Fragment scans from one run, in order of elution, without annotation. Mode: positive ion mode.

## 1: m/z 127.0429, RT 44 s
[81.0349, 4%]|[84.9615, 22%]|[99.0429, 4%]|[100.0745, 5%]|[108.0438, 4%]|[112.0136, 4%]|[120.9807, 5%]|[127.0392, 100%]

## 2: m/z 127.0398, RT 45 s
[84.9605, 34%]|[102.9707, 3%]|[120.9739, 7%]|[127.0395, 100%]

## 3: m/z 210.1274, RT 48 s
[105.0345, 24%]|[126.0694, 48%]|[134.0126, 36%]|[137.0990, 36%]|[142.0262, 37%]|[142.9969, 49%]|[149.0594, 36%]|[189.0417, 30%]|[199.0486, 34%]|[210.1310, 100%]

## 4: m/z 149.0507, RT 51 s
[77.0388, 60%]|[84.0424, 52%]|[105.0355, 34%]|[106.0380, 94%]|[106.9821, 74%]|[130.0845, 100%]|[146.9957, 68%]

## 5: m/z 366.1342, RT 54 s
[97.9916, 72%]|[169.0475, 46%]|[201.0390, 46%]|[204.0232, 100%]|[237.0795, 46%]|[240.0582, 52%]|[246.1040, 52%]|[247.1451, 42%]|[248.9099, 48%]|[250.0759, 38%]|[279.8911, 46%]|[284.1313, 48%]|[303.1866, 48%]|[314.9886, 46%]|[321.3940, 38%]|[357.1771, 40%]|[358.2264, 52%]|[360.2186, 40%]

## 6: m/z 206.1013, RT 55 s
[105.0373, 6%]|[115.0566, 3%]|[118.0639, 13%]|[119.0702, 5%]|[131.0726, 3%]|[132.0803, 14%]|[143.0707, 6%]|[144.0793, 11%]|[146.0598, 44%]|[146.9872, 4%]|[159.0906, 4%]|[160.9903, 3%]|[165.1174, 6%]|[170.0363, 4%]|[170.0584, 10%]|[188.0713, 100%]|[189.0744, 9%]|[191.0941, 3%]

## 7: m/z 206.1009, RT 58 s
[117.0613, 5%]|[118.0638, 13%]|[130.0655, 4%]|[142.0650, 4%]|[143.0741, 5%]|[144.0808, 15%]|[146.0608, 37%]|[147.0630, 4%]|[148.0881, 4%]|[159.0904, 10%]|[160.0892, 3%]|[170.0594, 5%]|[171.0672, 4%]|[188.0429, 5%]|[188.0708, 100%]|[189.0752, 14%]

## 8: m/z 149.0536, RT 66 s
[97.9883, 11%]|[104.0096, 8%]|[105.0344, 100%]|[106.0353, 6%]|[124.0328, 14%]|[126.9816, 11%]|[126.9982, 18%]|[128.0204, 8%]|[138.0265, 10%]

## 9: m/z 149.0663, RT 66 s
[78.9978, 10%]|[102.0593, 8%]|[105.0338, 100%]|[110.0742, 17%]|[119.0181, 9%]|[130.0378, 8%]|[130.0864, 15%]|[130.9590, 9%]|[139.0350, 18%]|[139.9799, 7%]|[140.9562, 11%]

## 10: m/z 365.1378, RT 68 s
[84.9559, 71%]|[149.0214, 77%]|[222.0066, 87%]|[225.0725, 74%]|[229.0210, 77%]|[244.9638, 52%]|[249.9346, 61%]|[254.8608, 81%]|[256.0679, 100%]|[259.1113, 87%]|[291.2317, 58%]|[296.9232, 52%]|[305.9200, 81%]|[317.0204, 58%]|[341.2005, 87%]

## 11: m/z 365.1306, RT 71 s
[94.9800, 5%]|[105.0337, 5%]|[147.1162, 5%]|[158.9285, 6%]|[173.1339, 7%]|[181.0149, 7%]|[187.0627, 5%]|[221.0848, 5%]|[227.1015, 9%]|[240.0612, 6%]|[246.9237, 10%]|[252.9646, 6%]|[273.1314, 5%]|[298.0701, 8%]|[314.8073, 7%]|[329.9474, 8%]|[339.2195, 5%]|[365.1319, 100%]

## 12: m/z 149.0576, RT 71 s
[84.9587, 4%]|[102.0073, 4%]|[105.0321, 20%]|[106.8977, 4%]|[113.9634, 3%]|[123.0464, 5%]|[124.9724, 5%]|[128.0279, 6%]|[132.0175, 4%]|[138.0332, 6%]|[146.0231, 5%]|[149.0604, 100%]

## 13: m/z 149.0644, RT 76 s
[88.0157, 19%]|[95.0571, 15%]|[99.0037, 12%]|[105.0331, 100%]|[130.0860, 18%]

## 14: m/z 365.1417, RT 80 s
[83.0839, 7%]|[194.9988, 10%]|[201.0374, 7%]|[237.1508, 8%]|[243.0945, 9%]|[246.0275, 10%]|[262.8813, 7%]|[263.0156, 6%]|[294.8983, 10%]|[301.0722, 6%]|[304.9227, 5%]|[312.9250, 7%]|[323.0198, 10%]|[331.2119, 6%]|[337.2071, 6%]|[361.3172, 11%]|[362.2416, 6%]|[365.1375, 100%]

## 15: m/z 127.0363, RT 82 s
[84.9598, 30%]|[100.0212, 8%]|[102.9702, 8%]|[107.0798, 8%]|[109.0285, 6%]|[110.0599, 5%]|[116.9661, 4%]|[120.9788, 15%]|[127.0383, 100%]

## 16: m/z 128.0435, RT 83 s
[109.0468, 48%]|[115.0233, 63%]|[118.0449, 87%]|[128.0419, 100%]

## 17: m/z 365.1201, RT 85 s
[130.0722, 55%]|[144.0019, 67%]|[149.0216, 43%]|[163.1521, 55%]|[239.0110, 62%]|[269.1345, 48%]|[273.0318, 50%]|[286.9953, 55%]|[300.8681, 48%]|[302.9417, 57%]|[310.1753, 55%]|[324.8776, 74%]|[327.2606, 100%]|[328.9638, 52%]|[341.2496, 67%]|[359.1221, 62%]|[362.4493, 43%]|[363.2091, 62%]

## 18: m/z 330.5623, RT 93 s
[105.0350, 11%]|[116.1056, 6%]|[133.0747, 7%]|[149.0601, 100%]|[150.0608, 11%]|[162.0549, 16%]|[190.0170, 5%]|[210.0495, 6%]|[229.1478, 6%]|[238.0401, 10%]|[254.0327, 7%]|[280.0795, 6%]|[282.0219, 13%]|[283.0292, 8%]|[290.9737, 6%]|[300.0156, 9%]|[305.0555, 6%]|[313.0367, 6%]

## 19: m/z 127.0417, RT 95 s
[84.9619, 24%]|[99.0433, 6%]|[108.9867, 6%]|[109.0384, 4%]|[112.0271, 6%]|[120.9814, 11%]|[122.9937, 4%]|[124.0146, 6%]|[127.0384, 100%]

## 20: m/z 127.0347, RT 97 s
[81.0354, 22%]|[83.9756, 20%]|[84.9384, 18%]|[84.9590, 100%]|[85.0673, 20%]|[102.9562, 28%]|[108.8811, 11%]|[110.0610, 32%]|[120.9843, 23%]

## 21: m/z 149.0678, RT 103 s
[95.0489, 21%]|[95.0834, 38%]|[104.0101, 42%]|[105.0353, 100%]|[106.0375, 45%]|[116.0005, 39%]|[122.0209, 26%]|[123.0647, 36%]|[126.0138, 39%]|[131.9991, 39%]

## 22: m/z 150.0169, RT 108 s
[104.0084, 11%]|[105.0042, 15%]|[105.0333, 50%]|[106.0325, 15%]|[121.9567, 8%]|[123.0087, 12%]|[128.0172, 14%]|[132.1019, 16%]|[134.0538, 10%]|[150.0134, 100%]

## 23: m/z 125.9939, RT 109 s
[84.9597, 100%]|[102.9692, 24%]|[109.0261, 9%]

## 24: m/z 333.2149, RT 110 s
[107.0517, 6%]|[124.0612, 5%]|[124.0749, 6%]|[149.0592, 100%]|[150.0631, 17%]|[171.1168, 7%]|[195.0570, 8%]|[205.0808, 7%]|[206.1234, 9%]|[213.0011, 6%]|[243.1215, 5%]|[246.9274, 5%]|[247.9812, 5%]|[269.0562, 6%]|[275.1683, 5%]|[275.1891, 6%]|[285.0722, 5%]|[331.2455, 6%]

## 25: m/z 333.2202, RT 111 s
[106.0368, 5%]|[125.0600, 5%]|[149.0281, 9%]|[149.0602, 100%]|[150.0631, 20%]|[172.0121, 5%]|[206.1169, 27%]|[226.0513, 5%]|[228.9212, 4%]|[238.0322, 4%]|[243.9990, 5%]|[246.9957, 8%]|[247.0688, 4%]|[260.1631, 8%]|[275.1740, 8%]|[277.1684, 4%]|[297.0249, 6%]|[303.1832, 5%]

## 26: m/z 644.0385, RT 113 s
[225.9423, 54%]|[229.0786, 97%]|[248.9772, 72%]|[259.0905, 54%]|[274.9391, 64%]|[339.9315, 51%]|[392.0211, 74%]|[424.3913, 100%]|[469.9870, 59%]|[484.8944, 72%]|[487.0102, 54%]|[491.9077, 79%]|[493.9438, 77%]|[503.0944, 82%]|[562.9433, 62%]|[609.3135, 56%]|[620.7741, 62%]|[641.0141, 82%]

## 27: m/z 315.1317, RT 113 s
[105.0320, 12%]|[148.1225, 6%]|[149.0599, 100%]|[150.0627, 14%]|[201.0159, 3%]|[263.0801, 3%]|[270.9116, 4%]|[307.0850, 3%]

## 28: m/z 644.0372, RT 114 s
[86.0785, 76%]|[260.8751, 63%]|[275.9120, 68%]|[319.2140, 63%]|[331.2288, 63%]|[337.0982, 66%]|[355.2195, 92%]|[408.2851, 79%]|[438.9945, 66%]|[502.5233, 74%]|[514.4249, 71%]|[514.5257, 79%]|[518.5952, 66%]|[537.8296, 71%]|[551.0916, 79%]|[592.8970, 74%]|[594.0620, 82%]|[602.0276, 100%]

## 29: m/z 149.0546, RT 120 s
[105.0361, 100%]|[117.0527, 49%]|[130.0882, 86%]|[138.0302, 27%]

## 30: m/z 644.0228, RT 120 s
[223.0545, 78%]|[262.0198, 70%]|[278.9193, 65%]|[278.9634, 65%]|[294.2986, 78%]|[306.9070, 68%]|[333.9462, 73%]|[336.8119, 70%]|[436.0374, 70%]|[456.9355, 78%]|[483.9048, 95%]|[484.8923, 65%]|[485.5521, 100%]|[533.9955, 73%]|[539.0139, 62%]|[541.2377, 84%]|[559.0425, 70%]|[608.4279, 73%]

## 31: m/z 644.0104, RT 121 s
[322.0175, 9%]|[332.8937, 8%]|[341.1929, 5%]|[343.0115, 6%]|[365.7247, 7%]|[384.8976, 8%]|[385.4461, 6%]|[389.8762, 6%]|[396.8774, 8%]|[468.8901, 5%]|[501.5959, 6%]|[506.5588, 10%]|[523.4521, 7%]|[525.3431, 7%]|[540.0820, 6%]|[558.1442, 10%]|[641.0049, 13%]|[644.0048, 100%]

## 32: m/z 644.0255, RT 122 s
[167.0847, 48%]|[264.9604, 44%]|[287.0427, 50%]|[314.9397, 44%]|[346.0859, 46%]|[371.8925, 76%]|[385.4601, 44%]|[410.1964, 48%]|[410.9393, 52%]|[424.8308, 44%]|[496.8731, 46%]|[498.9404, 48%]|[536.3600, 48%]|[560.0245, 46%]|[582.0189, 91%]|[623.0435, 59%]|[639.9626, 48%]|[641.0078, 100%]

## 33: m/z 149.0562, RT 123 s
[77.0412, 19%]|[81.0733, 19%]|[97.9916, 13%]|[99.0001, 33%]|[105.0345, 100%]|[106.0198, 13%]|[120.0225, 14%]|[122.0177, 40%]|[127.0044, 22%]|[144.9494, 11%]|[147.0352, 19%]

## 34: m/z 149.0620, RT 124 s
[105.0328, 15%]|[111.0282, 7%]|[116.0042, 3%]|[120.0247, 3%]|[122.0194, 5%]|[130.0833, 4%]|[132.0015, 4%]|[134.0073, 6%]|[147.0352, 4%]|[149.0599, 100%]

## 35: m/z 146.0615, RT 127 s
[98.9890, 7%]|[99.0441, 8%]|[102.0148, 12%]|[104.0134, 13%]|[104.0412, 21%]|[116.9650, 7%]|[118.0863, 9%]|[122.0203, 22%]|[123.0230, 8%]|[128.0470, 16%]|[135.0074, 10%]|[146.0597, 100%]

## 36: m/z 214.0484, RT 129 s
[92.8907, 9%]|[108.0455, 5%]|[109.0544, 7%]|[124.0700, 10%]|[164.9898, 6%]|[185.9922, 9%]|[189.0313, 5%]|[214.0458, 100%]

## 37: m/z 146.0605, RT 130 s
[109.0234, 6%]|[113.9631, 3%]|[121.9671, 5%]|[122.0189, 25%]|[124.0144, 4%]|[128.0485, 27%]|[132.0208, 7%]|[132.0524, 6%]|[146.0584, 100%]

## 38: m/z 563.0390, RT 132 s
[182.0246, 9%]|[208.1863, 5%]|[250.0070, 14%]|[271.0199, 5%]|[285.9275, 9%]|[288.9560, 6%]|[293.0159, 100%]|[293.1723, 6%]|[294.0184, 10%]|[295.0123, 18%]|[362.9926, 7%]|[401.0396, 7%]|[407.0530, 6%]|[426.0886, 6%]|[426.8427, 6%]|[437.9446, 6%]|[475.0509, 7%]|[538.4941, 7%]

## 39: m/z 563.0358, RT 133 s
[84.0441, 6%]|[156.0133, 17%]|[271.0312, 10%]|[271.9987, 7%]|[293.0149, 100%]|[294.0176, 8%]|[295.1492, 10%]|[311.0269, 7%]|[311.9814, 6%]|[317.9891, 6%]|[344.9978, 6%]|[363.0203, 7%]|[374.0065, 6%]|[399.0841, 6%]|[465.9669, 6%]|[475.0928, 5%]|[482.0608, 6%]|[492.9668, 8%]

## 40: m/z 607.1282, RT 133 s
[163.0804, 10%]|[177.0544, 6%]|[250.0054, 6%]|[256.7666, 6%]|[337.1039, 100%]|[338.1083, 22%]|[344.1295, 6%]|[356.9505, 8%]|[382.0688, 6%]|[428.8941, 6%]|[448.9774, 6%]|[464.9865, 6%]|[475.7592, 6%]|[482.9493, 7%]|[508.8826, 6%]|[514.9743, 7%]|[535.0010, 7%]|[563.0526, 6%]

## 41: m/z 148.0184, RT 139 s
[95.0480, 17%]|[105.0334, 100%]|[106.9622, 24%]|[124.0146, 11%]|[126.9974, 13%]|[127.0387, 13%]|[130.0259, 17%]|[130.0905, 16%]|[148.0206, 46%]

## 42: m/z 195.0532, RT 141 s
[90.0617, 20%]|[119.0201, 31%]|[120.0836, 19%]|[133.0816, 27%]|[135.0445, 100%]|[136.9296, 19%]|[144.9874, 40%]|[155.9726, 34%]|[159.0069, 21%]|[162.0359, 32%]|[170.9164, 18%]|[170.9804, 16%]|[172.9788, 39%]|[184.0183, 30%]|[191.9875, 17%]

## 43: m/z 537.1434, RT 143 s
[188.0136, 6%]|[205.0181, 33%]|[223.0268, 73%]|[224.0319, 9%]|[227.0182, 9%]|[241.0396, 100%]|[242.0424, 9%]|[259.0456, 9%]|[286.0422, 7%]|[337.1126, 7%]|[351.0764, 6%]|[359.9701, 9%]|[371.0817, 45%]|[372.0856, 23%]|[375.0778, 10%]|[389.0942, 89%]|[389.9516, 6%]|[390.0926, 12%]

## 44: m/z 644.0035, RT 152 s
[285.1021, 10%]|[286.0181, 12%]|[356.9577, 11%]|[388.4621, 12%]|[437.0894, 12%]|[437.2619, 14%]|[439.1362, 10%]|[453.0752, 10%]|[453.7168, 13%]|[457.1937, 12%]|[483.9597, 10%]|[499.8178, 9%]|[511.6237, 11%]|[543.0400, 10%]|[602.0353, 13%]|[624.4222, 10%]|[641.9979, 10%]|[644.0062, 100%]

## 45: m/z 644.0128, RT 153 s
[230.0371, 7%]|[265.9911, 11%]|[337.1050, 9%]|[338.8687, 9%]|[396.8653, 8%]|[397.9577, 10%]|[456.7584, 9%]|[464.3171, 8%]|[466.0538, 8%]|[500.5701, 7%]|[523.5997, 9%]|[535.3855, 11%]|[552.8370, 10%]|[563.9721, 8%]|[564.9255, 8%]|[580.9293, 9%]|[622.0295, 12%]|[644.0092, 100%]

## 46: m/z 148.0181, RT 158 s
[82.9872, 32%]|[105.0036, 17%]|[105.0329, 100%]|[119.0267, 41%]|[120.0342, 29%]|[124.0160, 27%]|[130.0061, 50%]|[130.0894, 17%]|[133.9566, 16%]|[138.0358, 21%]|[148.0182, 26%]

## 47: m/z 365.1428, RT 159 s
[97.9732, 7%]|[121.0943, 6%]|[165.0484, 7%]|[166.9675, 6%]|[187.0114, 6%]|[187.1118, 9%]|[189.0708, 6%]|[197.1153, 6%]|[206.0215, 6%]|[258.0714, 7%]|[281.0837, 6%]|[305.1802, 6%]|[307.0911, 6%]|[319.9477, 6%]|[324.9744, 6%]|[343.1983, 7%]|[351.1668, 6%]|[365.1374, 100%]

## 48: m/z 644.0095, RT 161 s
[119.0936, 8%]|[182.0265, 9%]|[212.0781, 8%]|[230.0506, 8%]|[268.9791, 8%]|[285.0763, 9%]|[298.9334, 8%]|[329.1681, 12%]|[337.1159, 8%]|[364.2789, 11%]|[378.9679, 8%]|[381.6548, 8%]|[483.9566, 8%]|[534.1094, 9%]|[542.2253, 8%]|[582.0797, 8%]|[588.0903, 9%]|[644.0120, 100%]

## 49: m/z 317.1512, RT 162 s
[105.0337, 11%]|[129.1040, 3%]|[148.9077, 3%]|[149.0598, 100%]|[150.0621, 15%]|[158.0490, 5%]|[182.0864, 5%]|[185.1196, 3%]|[228.9867, 3%]|[293.0613, 4%]|[293.9389, 4%]|[297.1752, 4%]|[299.2501, 3%]|[305.1941, 3%]|[314.9288, 3%]

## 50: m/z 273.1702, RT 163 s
[105.0319, 45%]|[177.0146, 60%]|[200.1110, 67%]|[205.0739, 48%]|[211.9773, 79%]|[212.9964, 52%]|[220.2170, 69%]|[225.9860, 50%]|[231.0726, 60%]|[233.0617, 60%]|[245.0028, 100%]|[246.9977, 76%]|[248.0068, 48%]|[251.0105, 71%]|[252.9595, 55%]|[260.0269, 67%]|[267.0105, 95%]|[267.0458, 52%]

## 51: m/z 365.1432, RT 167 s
[159.0003, 67%]|[166.0872, 67%]|[197.0972, 72%]|[219.1066, 75%]|[243.1007, 92%]|[251.1296, 86%]|[271.0651, 72%]|[280.9847, 75%]|[282.0703, 67%]|[285.1233, 75%]|[292.0979, 89%]|[294.1277, 100%]|[295.0156, 81%]|[323.0121, 69%]|[325.1404, 100%]|[328.3347, 67%]|[337.2043, 69%]|[344.1198, 92%]

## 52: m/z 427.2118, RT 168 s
[176.0776, 10%]|[183.0495, 9%]|[201.0585, 9%]|[207.0476, 9%]|[258.9281, 8%]|[302.8240, 11%]|[303.1352, 52%]|[304.1406, 32%]|[327.1025, 13%]|[329.0754, 8%]|[340.1200, 8%]|[369.1935, 10%]|[374.9959, 9%]|[376.9516, 9%]|[381.7371, 8%]|[382.0172, 9%]|[416.0721, 12%]|[427.2076, 100%]

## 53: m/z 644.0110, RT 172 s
[149.0692, 8%]|[177.0182, 7%]|[289.0015, 7%]|[333.9445, 13%]|[337.1019, 9%]|[412.0742, 8%]|[418.4060, 10%]|[447.9914, 8%]|[509.8465, 10%]|[529.2448, 8%]|[538.0725, 7%]|[543.1536, 7%]|[554.7432, 11%]|[566.3055, 9%]|[581.1215, 7%]|[641.4226, 10%]|[641.5157, 8%]|[644.0092, 100%]

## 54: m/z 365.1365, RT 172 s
[141.0017, 7%]|[152.0685, 7%]|[167.0823, 8%]|[168.0713, 8%]|[178.1049, 10%]|[219.0623, 7%]|[226.1035, 19%]|[227.0919, 24%]|[230.1251, 9%]|[245.1223, 8%]|[246.8945, 7%]|[258.1143, 14%]|[271.9966, 7%]|[275.1584, 9%]|[303.1340, 9%]|[304.1275, 10%]|[340.2198, 8%]|[365.1401, 100%]

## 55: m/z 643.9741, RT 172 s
[116.0721, 46%]|[228.0640, 66%]|[285.1861, 59%]|[286.1725, 46%]|[329.1111, 48%]|[337.1059, 100%]|[384.4248, 44%]|[406.3997, 52%]|[410.1851, 44%]|[422.8530, 41%]|[483.9127, 49%]|[492.8286, 43%]|[504.5018, 51%]|[519.0753, 41%]|[519.1636, 41%]|[541.6974, 43%]|[559.1737, 57%]|[580.5987, 43%]

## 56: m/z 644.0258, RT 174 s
[205.8341, 98%]|[265.9100, 57%]|[330.1611, 60%]|[338.1894, 67%]|[364.0554, 81%]|[386.8652, 55%]|[387.2383, 55%]|[427.9608, 67%]|[451.7871, 79%]|[503.0167, 100%]|[510.0172, 83%]|[512.8987, 64%]|[521.1523, 90%]|[548.8600, 55%]|[558.0228, 62%]|[598.8762, 57%]|[640.9933, 60%]|[642.0121, 64%]

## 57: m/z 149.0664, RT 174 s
[86.0329, 16%]|[97.9823, 16%]|[105.0340, 100%]|[106.0431, 20%]|[117.9903, 21%]|[139.0558, 22%]|[145.9749, 18%]

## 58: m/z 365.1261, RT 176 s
[124.0807, 47%]|[190.9588, 63%]|[198.9952, 39%]|[203.9839, 49%]|[209.0970, 57%]|[228.1339, 51%]|[237.0597, 63%]|[244.0725, 86%]|[258.9049, 100%]|[263.0834, 45%]|[282.0981, 49%]|[301.1126, 41%]|[311.8853, 39%]|[314.8862, 37%]|[321.1496, 57%]|[341.2326, 63%]|[348.6756, 51%]|[361.0503, 43%]

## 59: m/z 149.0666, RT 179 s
[77.0396, 33%]|[105.0341, 100%]|[106.0385, 29%]|[116.0013, 21%]|[122.0186, 21%]|[130.0071, 22%]|[134.9740, 26%]

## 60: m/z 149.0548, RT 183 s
[103.9553, 32%]|[105.0341, 100%]|[106.0365, 21%]|[122.0194, 26%]|[130.0875, 66%]|[138.0705, 38%]|[139.9802, 24%]

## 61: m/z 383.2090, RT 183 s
[132.9282, 7%]|[160.0867, 7%]|[178.0888, 7%]|[182.0698, 6%]|[186.1012, 19%]|[187.1049, 10%]|[205.0408, 9%]|[214.1268, 7%]|[246.9138, 7%]|[258.1199, 21%]|[259.1311, 88%]|[260.1328, 16%]|[265.0991, 6%]|[318.7317, 8%]|[331.3820, 9%]|[333.2171, 7%]|[363.1021, 8%]|[383.2054, 100%]

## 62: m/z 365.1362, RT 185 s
[98.9851, 6%]|[99.1160, 7%]|[164.0774, 8%]|[188.9921, 5%]|[192.0744, 6%]|[212.0245, 6%]|[226.1084, 6%]|[239.0689, 6%]|[246.0337, 5%]|[267.0548, 7%]|[270.9732, 6%]|[273.1234, 7%]|[277.0154, 8%]|[308.9813, 6%]|[331.0600, 6%]|[348.0952, 5%]|[362.1347, 7%]|[365.1404, 100%]

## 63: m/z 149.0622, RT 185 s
[105.0354, 30%]|[106.9638, 5%]|[126.9976, 11%]|[131.9312, 6%]|[135.0423, 7%]|[149.0601, 100%]

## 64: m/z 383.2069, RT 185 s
[100.1174, 9%]|[137.0603, 7%]|[168.0654, 6%]|[177.0203, 12%]|[186.1035, 10%]|[195.0307, 7%]|[200.1219, 17%]|[208.0825, 8%]|[214.1331, 8%]|[258.1265, 10%]|[259.0179, 9%]|[259.0841, 7%]|[259.1287, 100%]|[260.1360, 26%]|[289.9684, 9%]|[312.3427, 9%]|[351.9681, 7%]|[383.2071, 94%]

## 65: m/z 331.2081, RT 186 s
[85.0649, 6%]|[113.0914, 5%]|[125.9926, 5%]|[130.0323, 5%]|[149.0129, 5%]|[149.0593, 100%]|[208.0895, 7%]|[237.9698, 4%]|[248.9987, 7%]|[270.9315, 4%]|[272.0818, 5%]|[291.0717, 5%]|[299.1579, 7%]|[311.2482, 5%]|[320.9757, 5%]|[329.1501, 6%]|[329.1890, 17%]|[331.2100, 68%]

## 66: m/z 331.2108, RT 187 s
[105.0328, 9%]|[143.0352, 4%]|[149.0597, 83%]|[150.0653, 13%]|[151.0108, 4%]|[161.0014, 4%]|[180.0640, 5%]|[220.1009, 4%]|[232.9211, 4%]|[268.1692, 4%]|[268.9509, 3%]|[272.9760, 4%]|[283.0231, 4%]|[283.0899, 4%]|[317.1156, 3%]|[329.1102, 3%]|[329.1945, 7%]|[331.2115, 100%]

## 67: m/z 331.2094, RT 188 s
[130.9393, 2%]|[149.0598, 54%]|[150.0652, 6%]|[194.0904, 2%]|[203.0575, 2%]|[210.9521, 2%]|[213.0185, 2%]|[215.0079, 2%]|[235.9550, 2%]|[245.0396, 2%]|[283.0753, 3%]|[293.0335, 2%]|[295.0226, 2%]|[301.0374, 2%]|[318.1633, 2%]|[329.0386, 2%]|[329.1946, 6%]|[331.2101, 100%]

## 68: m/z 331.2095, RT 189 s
[85.1037, 2%]|[105.0343, 7%]|[106.0394, 5%]|[120.0732, 2%]|[123.1195, 4%]|[149.0598, 46%]|[172.9543, 3%]|[183.0723, 3%]|[216.0766, 2%]|[279.9684, 4%]|[282.9619, 2%]|[284.9334, 2%]|[291.1463, 3%]|[295.0191, 2%]|[307.0822, 3%]|[318.0096, 3%]|[329.1961, 11%]|[331.2097, 100%]

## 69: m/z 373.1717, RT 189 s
[150.9368, 6%]|[163.9479, 6%]|[189.0881, 6%]|[204.0637, 24%]|[205.0783, 7%]|[232.9185, 6%]|[239.1486, 7%]|[239.9449, 6%]|[267.1005, 6%]|[301.1565, 7%]|[336.3601, 7%]|[340.2202, 6%]|[348.9998, 12%]|[352.0668, 9%]|[357.1071, 6%]|[358.0079, 7%]|[371.1625, 8%]|[373.1761, 100%]

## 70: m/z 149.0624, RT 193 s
[98.9871, 8%]|[105.0128, 5%]|[105.0320, 9%]|[122.0221, 9%]|[128.0181, 11%]|[131.0719, 4%]|[132.0016, 6%]|[134.0669, 5%]|[149.0613, 100%]

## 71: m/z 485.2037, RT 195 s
[86.0153, 4%]|[172.0884, 9%]|[214.1030, 6%]|[216.0804, 6%]|[230.1192, 7%]|[243.0878, 54%]|[244.0966, 11%]|[266.9729, 5%]|[337.1033, 6%]|[338.1123, 7%]|[349.0049, 4%]|[355.0861, 4%]|[363.1764, 5%]|[378.1555, 100%]|[379.1581, 42%]|[408.0541, 6%]|[430.4628, 4%]|[451.1592, 4%]

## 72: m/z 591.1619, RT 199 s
[87.9257, 7%]|[151.0688, 7%]|[261.1111, 7%]|[332.0926, 8%]|[337.1028, 100%]|[338.1127, 11%]|[343.1646, 18%]|[344.1584, 19%]|[347.1852, 7%]|[356.9148, 8%]|[369.3322, 8%]|[376.1284, 7%]|[420.9327, 8%]|[433.4373, 8%]|[443.8549, 7%]|[467.6620, 13%]|[494.5057, 10%]|[526.9995, 7%]

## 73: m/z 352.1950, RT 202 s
[124.0767, 28%]|[136.0742, 22%]|[137.0806, 4%]|[154.0977, 4%]|[164.0715, 78%]|[165.0726, 6%]|[182.0825, 100%]|[183.0848, 20%]|[190.0216, 4%]|[197.0693, 3%]|[210.1073, 3%]|[213.1087, 4%]|[217.1358, 4%]|[234.0934, 4%]|[276.3132, 5%]|[307.9871, 3%]|[335.2406, 4%]|[352.1925, 4%]

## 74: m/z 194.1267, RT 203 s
[91.0529, 16%]|[111.9466, 26%]|[118.9215, 20%]|[130.0176, 19%]|[131.0001, 27%]|[133.0882, 26%]|[135.0453, 100%]|[137.0795, 23%]|[139.1105, 24%]|[141.9765, 23%]|[150.9194, 16%]|[160.0273, 25%]|[170.9749, 26%]|[175.0326, 18%]|[182.0568, 29%]|[189.0005, 31%]

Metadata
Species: Homo sapiens
Mass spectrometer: impact
Study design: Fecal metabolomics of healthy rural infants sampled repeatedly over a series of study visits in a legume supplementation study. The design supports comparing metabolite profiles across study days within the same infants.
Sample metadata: method: C18 reverse phase, ESI positive, Maxis Impact HD; material: feces; extract: ethanol-water (9:1); time: day 24; clinical group: healthy
Project: Malawi Legume Study
MassIVE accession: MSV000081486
